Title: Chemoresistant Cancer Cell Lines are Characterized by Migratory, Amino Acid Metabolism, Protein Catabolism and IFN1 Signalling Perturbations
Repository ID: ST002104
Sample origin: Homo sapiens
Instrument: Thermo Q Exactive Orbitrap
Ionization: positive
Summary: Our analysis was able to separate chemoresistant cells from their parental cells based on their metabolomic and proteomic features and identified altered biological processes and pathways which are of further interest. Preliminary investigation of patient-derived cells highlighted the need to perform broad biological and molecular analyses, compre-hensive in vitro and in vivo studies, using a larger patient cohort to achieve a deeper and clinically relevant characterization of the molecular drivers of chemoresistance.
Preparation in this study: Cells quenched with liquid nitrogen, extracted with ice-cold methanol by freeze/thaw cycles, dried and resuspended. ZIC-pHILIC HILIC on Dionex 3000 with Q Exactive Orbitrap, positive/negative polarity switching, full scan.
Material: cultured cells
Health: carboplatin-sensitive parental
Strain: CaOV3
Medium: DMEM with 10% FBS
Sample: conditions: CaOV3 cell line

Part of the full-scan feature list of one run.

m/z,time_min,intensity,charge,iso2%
335.1059,3.88,2.2e8,1,4
160.0427,3.88,7.8e7,1,6
398.3264,3.88,7.0e7,-,-
176.0706,3.88,2.4e7,1,-
357.0877,3.88,9.9e6,1,-
372.3107,3.93,1.0e8,1,4
172.0969,3.97,8.5e6,-,-
558.4540,3.99,8.6e7,1,7
557.4573,3.99,2.4e7,-,-
370.2950,3.99,1.2e7,1,-
344.2794,4.14,1.3e7,1,-
244.1907,4.15,9.4e6,-,-
586.4857,4.20,6.5e7,-,-
585.4889,4.20,1.7e7,-,-
411.7800,4.20,8.5e6,-,-
502.7120,4.20,7.2e6,-,-
587.4888,4.24,2.4e7,-,-
453.3439,4.30,5.7e7,1,4
470.3703,4.30,2.1e7,1,8
167.1431,4.32,7.9e6,1,-
300.2018,4.32,7.6e6,1,-
185.1538,4.33,1.2e7,1,-
220.1908,4.33,1.1e7,1,-
430.3339,4.33,1.0e7,1,-
413.3069,4.33,8.2e6,1,-
203.1643,4.33,7.3e6,1,-
309.1267,4.35,4.1e7,1,4
234.2064,4.35,2.1e7,1,-
180.1021,4.36,1.2e7,-,-
240.1231,4.38,4.5e7,1,-
244.2014,4.38,2.9e7,-,-
274.1075,4.38,1.7e7,1,-
256.1756,4.38,1.4e7,-,-
238.1075,4.38,1.3e7,-,-
239.1491,4.38,1.1e7,-,-
374.1710,4.38,9.1e6,1,-
202.0865,4.38,8.2e6,-,-
204.1232,4.39,3.2e7,1,-
515.1702,4.39,2.2e7,1,-
599.4018,4.39,1.7e7,1,-
226.1075,4.39,1.6e7,1,-
528.1798,4.39,1.3e7,1,-
252.1443,4.39,1.2e7,-,-
243.1340,4.39,1.2e7,1,-
446.3288,4.39,1.1e7,-,-
217.1072,4.39,8.5e6,-,-
235.1178,4.39,7.7e6,-,-
236.1858,4.39,7.6e6,-,-
277.1183,4.39,7.0e6,-,-
545.2070,4.39,6.9e6,-,-
227.1755,4.41,1.0e8,1,8
425.1379,4.41,3.2e7,1,5
195.1229,4.41,1.0e7,-,-
194.0814,4.44,6.1e7,1,-
267.1452,4.44,8.5e6,-,-
348.3108,4.45,7.6e6,-,-
456.1260,4.48,3.0e8,1,10
481.2117,4.59,1.3e7,1,7
192.0690,4.63,3.4e7,1,5
374.2366,4.63,2.5e7,-,-
373.2332,4.68,1.1e8,-,-
615.4034,4.72,8.3e6,1,-
180.0656,4.74,1.7e7,1,-
144.0657,4.85,8.0e6,1,-
246.1699,4.86,2.4e8,1,2
118.0864,4.97,7.3e6,-,-
212.0952,5.13,7.9e7,1,5
375.0983,5.16,7.5e6,1,-
114.0915,5.21,1.1e8,-,-
353.1163,5.21,1.0e8,-,-
336.1092,5.22,7.0e6,-,-
352.1325,5.27,1.4e7,-,-
115.0948,5.28,8.6e6,-,-
335.1059,5.30,3.8e7,-,-
160.0758,5.30,3.3e7,-,-
354.1195,5.30,2.0e7,-,-
160.0427,5.30,1.4e7,1,-
103.9555,5.31,1.8e7,-,-
147.9836,5.31,7.4e6,-,-
144.9823,5.44,3.6e8,1,46
105.9537,5.50,7.9e6,-,-
233.9148,5.60,9.9e7,1,90
237.9112,5.60,2.0e7,-,-
387.3104,5.62,1.5e7,-,-
206.1388,5.71,1.5e7,1,-
123.0554,5.80,2.3e8,1,-
326.8437,5.80,2.7e7,-,-
233.1579,5.80,2.5e7,-,-
324.8456,5.81,6.0e7,-,-
322.8474,5.81,4.7e7,-,-
413.7783,6.10,2.6e7,-,-
415.7765,6.18,1.8e7,-,-
411.7801,6.37,1.5e7,-,-
586.4857,6.37,7.3e6,-,-
504.7096,6.65,9.6e6,-,-
502.7115,6.75,1.1e7,-,-
185.1538,6.77,8.4e6,1,-
372.3107,6.78,7.8e6,-,-
430.3337,6.92,7.9e6,1,-
309.1267,6.98,1.2e7,1,-
387.2489,7.08,8.1e6,1,-
453.3437,7.10,4.0e8,1,4
679.5109,7.10,2.3e8,1,9
470.3703,7.10,1.3e8,1,5
696.5376,7.10,5.1e7,1,10
227.1754,7.13,4.7e8,1,2
340.2595,7.13,1.3e8,2,-
218.2116,7.13,6.1e7,1,-
453.8454,7.13,1.6e7,-,-
244.2014,7.13,9.1e6,-,-
352.1324,7.14,3.3e7,1,-
267.1452,7.14,1.4e7,-,-
204.1231,7.14,1.3e7,-,-
281.0955,7.14,8.2e6,-,-
238.1074,7.14,7.6e6,-,-
151.0966,7.14,7.5e6,-,-
206.1388,7.16,6.2e7,1,-
240.1231,7.16,1.6e7,-,-
332.3308,7.16,8.2e6,1,-
355.0632,7.17,4.6e8,1,3
194.0813,7.17,7.4e7,1,-
515.1698,7.17,4.9e7,1,-
298.0967,7.17,4.4e7,1,-
192.0690,7.17,2.6e7,-,-
134.0813,7.17,2.1e7,-,-
226.1075,7.17,1.2e7,-,-
528.1790,7.17,1.2e7,1,-
181.1084,7.17,1.1e7,-,-
316.1290,7.17,1.0e7,-,-
260.1855,7.17,9.3e6,-,-
425.1376,7.19,7.8e7,1,5
180.0656,7.19,2.1e7,-,-
477.1117,7.19,1.4e7,1,7
144.0657,7.19,1.4e7,-,-
162.0585,7.19,1.3e7,-,-
146.0599,7.19,8.5e6,-,-
124.0527,7.19,8.3e6,-,-
123.0554,7.20,1.2e9,1,-
167.0928,7.20,3.8e8,1,-
246.1699,7.22,4.2e8,1,2
263.0960,7.22,7.8e7,1,6
148.0428,7.25,1.1e7,-,-
456.1259,7.35,4.8e8,1,10
127.0391,7.35,5.8e7,1,-
160.0434,7.35,8.7e6,-,-
126.0663,7.40,2.5e7,-,-
212.0952,7.54,7.1e7,-,-
190.1076,7.54,7.4e6,-,-
220.1180,7.58,2.8e8,1,1
289.0918,7.60,1.8e7,1,-
413.7782,7.60,1.7e7,-,-
415.7765,7.60,1.1e7,-,-
196.0778,7.66,7.3e6,-,-
397.1775,7.69,1.1e7,1,-
347.1408,7.70,3.3e7,1,-
346.1444,7.70,9.0e6,-,-
170.0572,7.73,1.6e7,-,-
170.0964,7.75,1.8e7,-,-
170.0934,7.75,1.5e7,-,-
170.1008,7.75,9.8e6,-,-
134.0601,7.76,2.9e7,1,-
170.0812,7.78,2.7e9,1,1
152.0707,7.78,1.3e8,1,-
361.9620,7.78,1.7e7,1,80
396.2493,7.78,9.8e6,1,-
452.8935,7.78,7.4e6,-,-
232.1929,7.79,1.3e7,-,-
232.1085,7.79,8.8e6,-,-
615.4033,7.79,8.0e6,-,-
273.0294,7.81,1.2e7,-,-
377.1455,7.87,7.4e6,-,-
232.1538,7.88,2.6e9,1,1
85.0286,7.88,1.5e7,-,-
232.1782,7.93,1.6e7,-,-
232.1222,7.93,1.1e7,-,-
232.1913,7.96,7.2e6,-,-
168.0657,7.98,2.7e7,1,-
150.0551,7.99,9.2e6,-,-
481.2117,8.01,1.7e7,-,-
335.1059,8.10,2.0e7,1,7
411.7801,8.17,9.4e6,-,-
350.1208,8.20,7.3e6,-,-
340.2594,8.25,8.2e7,1,-
103.9555,8.25,1.4e7,-,-
227.1754,8.26,4.9e7,-,-
237.9112,8.26,2.0e7,-,-
145.9855,8.29,1.3e7,-,-
316.1364,8.31,1.2e7,1,-
220.0824,8.34,1.4e7,1,-
207.1130,8.38,1.2e7,1,-
105.9537,8.44,7.0e6,-,-
146.9804,8.46,1.3e8,-,-
233.9148,8.46,9.0e7,-,-
324.8456,8.46,4.4e7,-,-
340.7610,8.46,3.4e7,-,-
322.8474,8.46,3.2e7,-,-
326.8438,8.46,2.1e7,-,-
235.9130,8.47,8.3e7,1,-
228.2686,8.47,8.3e6,1,-
305.1244,8.51,3.4e7,1,2
144.9823,8.52,3.0e8,-,-
222.1153,8.57,7.1e7,1,4
242.0999,8.58,3.0e7,1,-
173.1286,8.58,1.3e7,1,-
441.2268,8.58,8.7e6,1,31
461.2107,8.60,2.7e7,1,-
220.1179,8.63,1.0e9,-,-
202.1075,8.66,1.2e7,-,-
221.1215,8.67,1.0e8,-,-
134.0272,8.67,6.4e7,1,-
258.1081,8.67,1.0e7,-,-
134.1177,8.70,1.5e7,1,-
572.2274,8.73,1.3e7,-,-
198.0875,8.75,1.8e8,1,-
335.1058,8.78,7.9e6,-,-
353.1163,8.81,6.7e8,1,4
160.0423,8.81,8.6e6,-,-
705.2253,8.82,7.0e7,1,16
309.1266,8.82,2.7e7,1,-
727.2077,8.82,9.9e6,-,-
375.0983,8.84,1.0e7,-,-
290.1234,8.97,3.2e7,1,-
212.0952,8.99,1.5e8,1,-
218.1388,8.99,1.4e8,1,-
205.0821,8.99,2.4e7,1,-
136.0619,8.99,1.5e7,1,-
298.1146,8.99,7.3e6,1,-
255.0975,9.05,1.3e7,1,-
146.0813,9.06,2.9e7,1,-
146.1177,9.06,8.9e6,-,-
132.0657,9.11,1.8e7,1,-
328.1390,9.12,3.1e8,1,3
350.1209,9.12,2.1e7,1,-
237.0870,9.12,8.8e6,-,-
241.1547,9.14,8.0e6,1,-
466.1757,9.22,9.1e6,1,-
166.0727,9.23,1.5e7,-,-
441.1981,9.23,1.3e7,1,-
325.1540,9.25,1.1e7,1,-
114.0555,9.25,9.9e6,-,-
229.1547,9.25,8.3e6,1,-
171.0766,9.26,1.7e7,1,-
289.0469,9.31,7.3e7,1,46
305.9472,9.31,9.7e6,1,98
114.0664,9.32,2.1e9,1,-
227.1252,9.32,3.8e8,1,1
115.0636,9.32,2.7e7,1,-
217.0146,9.32,2.2e7,-,-
219.0127,9.32,1.1e7,-,-
171.1129,9.32,9.4e6,-,-
114.0518,9.35,1.3e7,-,-
114.0772,9.35,1.3e7,-,-
114.0824,9.37,1.1e7,-,-
407.2136,9.40,2.1e7,1,-
141.0660,9.40,1.0e7,-,-
373.2332,9.43,3.8e7,1,-
130.1592,9.43,9.5e6,-,-
178.0864,9.49,1.6e7,-,-
276.1442,9.49,8.2e6,1,-
294.1547,9.50,2.5e8,1,2
212.0952,9.50,1.4e8,1,4
377.1740,9.50,8.2e6,1,-
316.1366,9.52,4.5e7,1,3
166.1097,9.65,2.8e7,1,-
166.0978,9.65,2.2e7,-,-
120.0879,9.65,7.0e6,-,-
166.0717,9.67,3.2e7,-,-
149.0598,9.67,2.0e7,1,-
166.1420,9.67,1.1e7,-,-
207.1128,9.67,8.1e6,1,-
91.0539,9.68,7.2e6,-,-
166.0864,9.70,4.0e9,1,1
120.0809,9.70,9.1e8,1,-
331.1652,9.70,5.0e7,-,-
103.0543,9.70,2.6e7,-,-
131.0493,9.70,2.2e7,1,-
176.1137,9.70,2.0e7,-,-
118.0653,9.70,1.9e7,1,30
557.1581,9.71,2.9e7,1,58
392.0792,9.71,2.3e7,1,46
269.0356,9.71,7.6e6,-,-
166.0673,9.73,1.5e7,-,-
166.0749,9.74,2.7e7,-,-
166.0633,9.74,2.2e7,-,-
166.1055,9.74,1.6e7,-,-
167.0838,9.74,1.5e7,-,-
332.1689,9.74,1.3e7,1,-
166.0559,9.74,1.1e7,-,-
107.0493,9.76,8.7e6,-,-
166.1170,9.77,1.0e7,-,-
188.0683,9.79,8.3e6,-,-
86.0965,9.84,7.4e6,-,-
340.2594,9.93,5.1e7,2,-
295.1290,9.93,9.2e6,1,-
159.1131,9.93,9.1e6,-,-
148.0969,9.99,1.8e7,1,-
130.0501,10.03,2.1e8,1,-
259.0925,10.03,4.0e7,1,2
86.0967,10.14,1.0e8,1,-
132.1186,10.20,2.4e7,-,-
132.0816,10.20,1.8e7,-,-
87.0999,10.20,9.7e6,-,-
173.1285,10.23,1.0e7,-,-
204.1232,10.24,2.6e8,1,1
132.1412,10.24,1.2e7,-,-
132.1020,10.27,3.6e9,1,-
139.1192,10.27,2.7e7,-,-
221.0921,10.27,1.6e7,1,-
324.1104,10.27,1.5e7,1,51
87.0999,10.27,1.3e7,-,-
455.2050,10.27,1.2e7,1,51
235.0504,10.29,9.0e6,-,-
132.1102,10.30,2.2e7,-,-
132.0884,10.30,1.6e7,1,-
132.0639,10.30,9.8e6,-,-
241.0795,10.36,9.2e6,1,-
350.1921,10.36,8.6e6,1,-
209.0922,10.39,3.7e7,1,-
334.0931,10.39,2.5e7,1,5
312.1111,10.41,4.9e7,1,4
219.0976,10.41,2.9e7,1,-
132.1215,10.41,1.8e7,1,-
130.0501,10.56,6.5e8,1,1
259.0924,10.56,2.6e8,1,2
171.0766,10.56,1.1e7,-,-
152.0320,10.56,1.1e7,1,-
162.0762,10.57,1.2e7,-,-
261.1445,10.62,4.0e7,-,-
280.1391,10.66,3.6e7,1,-
132.0800,10.66,7.6e6,-,-
132.0939,10.71,2.8e7,-,-
132.1126,10.71,2.4e7,-,-
132.1215,10.71,1.4e7,-,-
132.0885,10.71,1.2e7,-,-
118.0796,10.71,7.0e6,-,-
132.1410,10.72,1.2e7,-,-
132.0608,10.74,9.2e6,-,-
132.0917,10.77,2.6e7,-,-
118.0864,10.79,9.8e8,1,-
235.1653,10.79,5.1e7,1,-
132.0824,10.79,1.6e7,-,-
134.1058,10.79,1.5e7,1,-
324.1103,10.79,1.0e7,1,39
86.0965,10.80,2.1e8,1,-
132.1156,10.80,2.2e7,-,-
133.0995,10.80,1.3e7,-,-
455.2050,10.80,7.6e6,1,42
257.1472,10.82,1.1e7,-,-
140.0682,10.83,1.5e7,1,-
132.0635,10.83,1.1e7,-,-
132.0843,10.86,2.7e7,-,-
132.1423,10.86,1.0e7,-,-
118.0709,10.86,8.0e6,-,-
132.1185,10.88,1.7e7,-,-
303.0563,10.89,8.0e6,-,-
367.1499,10.91,1.1e7,-,-
190.0825,10.95,1.9e7,-,-
121.0722,10.95,1.6e7,-,-
189.0871,10.98,1.4e7,1,-
373.2332,11.00,1.1e7,-,-
148.0606,11.00,8.0e6,-,-
178.0864,11.03,7.3e6,-,-
280.1390,11.09,6.8e7,-,-
139.0504,11.10,2.3e7,1,-
194.0222,11.10,7.2e6,-,-
302.1210,11.12,2.4e7,1,-
150.0584,11.13,2.1e9,1,4
104.0530,11.13,5.0e7,1,-
281.1424,11.13,8.2e6,1,-
133.0319,11.15,3.0e8,1,4
253.0067,11.15,2.1e7,1,58
361.1460,11.15,9.3e6,1,11
150.0684,11.16,9.5e6,-,-
150.0421,11.16,9.3e6,-,-
156.0721,11.18,1.4e7,-,-
150.0748,11.21,8.3e6,-,-
138.0551,11.22,2.5e7,1,-
148.0606,11.28,1.4e7,-,-
228.0980,11.30,8.7e6,-,-
204.1345,11.31,1.8e7,1,-
249.0610,11.34,7.4e6,1,-
409.1870,11.36,3.1e7,1,5
159.0918,11.36,9.8e6,1,-
144.0809,11.36,9.4e6,1,-
205.0973,11.37,7.0e8,1,1
188.0707,11.37,2.6e8,1,1
227.0792,11.37,3.4e7,1,-
340.7610,11.37,2.2e7,-,-
218.1282,11.37,2.0e7,-,-
324.8456,11.37,1.8e7,-,-
146.0602,11.37,9.9e6,-,-
118.0653,11.37,8.2e6,-,-
192.1384,11.39,7.8e6,-,-
426.1871,11.40,7.0e6,1,-
212.0952,11.42,1.6e8,1,5
233.9149,11.42,4.8e7,-,-
172.1333,11.42,9.6e6,-,-
340.2594,11.43,4.9e7,-,-
227.1755,11.43,3.4e7,1,-
204.0869,11.43,2.3e7,-,-
